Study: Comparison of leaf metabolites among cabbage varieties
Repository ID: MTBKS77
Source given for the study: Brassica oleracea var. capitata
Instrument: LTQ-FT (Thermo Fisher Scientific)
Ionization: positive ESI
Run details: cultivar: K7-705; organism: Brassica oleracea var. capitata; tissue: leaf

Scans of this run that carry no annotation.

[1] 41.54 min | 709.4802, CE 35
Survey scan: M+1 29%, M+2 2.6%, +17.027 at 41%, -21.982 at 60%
596.9631	188
597.5942	999
691.1707	30

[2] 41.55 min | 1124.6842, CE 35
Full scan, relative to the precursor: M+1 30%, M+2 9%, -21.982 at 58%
994.5798	80
995.7350	73
1037.6681	31
1038.6096	38
1065.6224	986
1066.6160	999
1095.6177	39
1096.6589	30
1105.6969	217
1106.6371	251

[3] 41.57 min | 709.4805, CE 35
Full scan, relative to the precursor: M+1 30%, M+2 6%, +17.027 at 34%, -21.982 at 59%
453.5079	52
471.3024	38
575.7550	51
596.4006	121
597.5593	999
611.5947	61

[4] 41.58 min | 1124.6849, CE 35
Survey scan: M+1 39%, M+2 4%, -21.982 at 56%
994.6774	49
995.6331	73
1038.6781	42
1065.6995	560
1066.6746	999
1096.5547	41
1105.7498	135
1106.7168	250

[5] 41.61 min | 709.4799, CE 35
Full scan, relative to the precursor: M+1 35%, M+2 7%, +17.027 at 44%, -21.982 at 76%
596.4987	78
597.4926	999
611.3614	105
691.4742	75

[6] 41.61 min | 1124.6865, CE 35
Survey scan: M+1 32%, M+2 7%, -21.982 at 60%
994.5730	36
995.5686	64
1065.6257	481
1066.5979	999
1105.6594	94
1106.6541	257

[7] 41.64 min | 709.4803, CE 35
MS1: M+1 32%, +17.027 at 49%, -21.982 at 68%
596.9103	58
597.5798	999
611.4099	44

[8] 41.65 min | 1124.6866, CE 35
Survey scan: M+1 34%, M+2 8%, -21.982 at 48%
994.5421	52
995.5791	78
1038.6714	32
1065.6677	519
1066.6321	999
1096.5835	34
1105.6235	131
1106.5913	244

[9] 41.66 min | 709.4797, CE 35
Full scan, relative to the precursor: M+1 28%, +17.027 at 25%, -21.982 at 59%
299.2328	35
397.1434	31
420.9937	57
452.9840	86
471.3297	50
479.5591	32
500.2372	32
523.0626	41
575.4836	57
596.7739	392
597.4709	999
611.3418	78
620.8260	34
629.6604	53
691.3651	94

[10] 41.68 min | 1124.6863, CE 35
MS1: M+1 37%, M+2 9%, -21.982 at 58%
994.5995	74
995.5811	83
1037.6438	36
1038.7252	41
1065.6716	928
1066.6482	999
1095.5905	32
1096.5493	37
1105.6370	210
1106.6191	270

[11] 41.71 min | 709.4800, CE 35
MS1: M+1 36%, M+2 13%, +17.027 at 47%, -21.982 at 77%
326.9906	64
453.2895	133
467.0301	31
471.2485	48
561.5311	30
575.6727	51
579.4951	78
592.5176	45
596.9160	88
597.6253	999
611.3636	63
691.4937	42

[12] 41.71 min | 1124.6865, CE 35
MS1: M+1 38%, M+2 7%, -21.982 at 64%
994.6296	51
995.5828	65
1038.6387	40
1065.6301	637
1066.6392	999
1096.5757	39
1105.6416	143
1106.6194	270

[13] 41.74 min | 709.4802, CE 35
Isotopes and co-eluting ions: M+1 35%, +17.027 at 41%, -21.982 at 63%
596.5304	86
597.4570	999

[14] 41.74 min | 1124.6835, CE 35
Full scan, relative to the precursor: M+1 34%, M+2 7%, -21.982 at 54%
994.6240	72
995.6108	68
1037.6115	37
1038.6617	37
1065.5942	993
1066.6396	999
1095.5902	30
1096.6765	33
1105.6284	234
1106.6409	264

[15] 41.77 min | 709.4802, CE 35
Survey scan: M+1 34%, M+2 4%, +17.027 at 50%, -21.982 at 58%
471.3451	48
561.6552	45
579.5671	44
596.8949	125
597.5651	999
611.4380	70
691.5406	51

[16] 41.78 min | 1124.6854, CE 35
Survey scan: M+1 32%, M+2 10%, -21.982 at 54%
994.5538	32
995.5524	72
1038.6586	37
1065.7478	457
1066.6420	999
1096.6704	32
1105.7292	101
1106.6484	269

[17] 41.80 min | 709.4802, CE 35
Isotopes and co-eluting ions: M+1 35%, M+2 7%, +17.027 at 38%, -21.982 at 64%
596.8158	37
597.5663	999
658.6853	31

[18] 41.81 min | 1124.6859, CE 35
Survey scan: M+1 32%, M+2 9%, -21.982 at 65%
994.5365	36
995.6818	77
1038.6116	42
1065.7188	521
1066.6251	999
1096.6311	47
1105.6597	84
1106.6597	300

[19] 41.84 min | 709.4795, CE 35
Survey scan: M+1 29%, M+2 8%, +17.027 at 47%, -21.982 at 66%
596.3770	67
597.5765	999
611.5000	60
691.5726	44

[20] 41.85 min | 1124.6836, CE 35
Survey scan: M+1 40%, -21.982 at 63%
994.5687	72
995.5706	72
1037.6279	32
1038.6443	36
1065.6217	862
1066.6211	999
1096.6650	40
1105.6648	177
1106.6753	258

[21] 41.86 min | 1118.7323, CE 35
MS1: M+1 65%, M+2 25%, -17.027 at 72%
736.1412	844
877.6729	321
895.4766	999
1091.7913	314

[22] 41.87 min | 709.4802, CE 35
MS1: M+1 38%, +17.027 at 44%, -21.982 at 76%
453.3120	37
596.3966	56
597.5266	999
691.3139	38

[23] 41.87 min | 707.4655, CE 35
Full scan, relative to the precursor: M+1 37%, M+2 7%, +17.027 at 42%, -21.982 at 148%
447.3239	32
559.6423	57
578.0697	35
595.5380	999
609.3286	105
613.4936	40

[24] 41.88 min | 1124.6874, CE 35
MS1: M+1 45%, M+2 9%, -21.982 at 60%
994.5704	51
995.5922	66
1038.6765	37
1065.6389	706
1066.6174	999
1105.6299	154
1106.6240	264

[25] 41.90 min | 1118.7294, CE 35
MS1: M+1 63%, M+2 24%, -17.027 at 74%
477.4672	898
524.9003	550
781.3583	740
809.2993	687
897.0109	891
921.5863	246
948.5327	631
1000.8774	999
1020.5536	470
1060.8120	285
1091.8048	395

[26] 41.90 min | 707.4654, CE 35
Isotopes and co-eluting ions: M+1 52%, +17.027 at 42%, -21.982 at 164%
595.5037	999
609.5261	61
613.5617	51

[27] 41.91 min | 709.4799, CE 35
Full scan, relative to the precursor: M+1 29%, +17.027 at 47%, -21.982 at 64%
579.5606	43
597.4017	999
611.3979	52
691.4449	47

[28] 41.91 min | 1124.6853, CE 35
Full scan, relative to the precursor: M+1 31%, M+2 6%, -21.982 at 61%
994.6149	85
995.6223	71
1037.6602	36
1038.6382	40
1065.6121	920
1066.6123	999
1095.6005	35
1096.6849	34
1105.6945	230
1106.6632	260

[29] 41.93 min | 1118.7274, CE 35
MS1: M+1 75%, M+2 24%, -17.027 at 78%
779.1172	207
781.1668	688
807.6508	529
877.2720	152
880.4414	117
908.2870	112
910.8063	179
911.8080	65
948.8370	256
980.1637	329
1008.2412	223
1033.0220	172
1091.7333	999
1100.6350	322

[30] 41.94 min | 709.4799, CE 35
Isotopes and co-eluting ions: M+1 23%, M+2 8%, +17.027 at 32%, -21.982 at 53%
597.4454	999
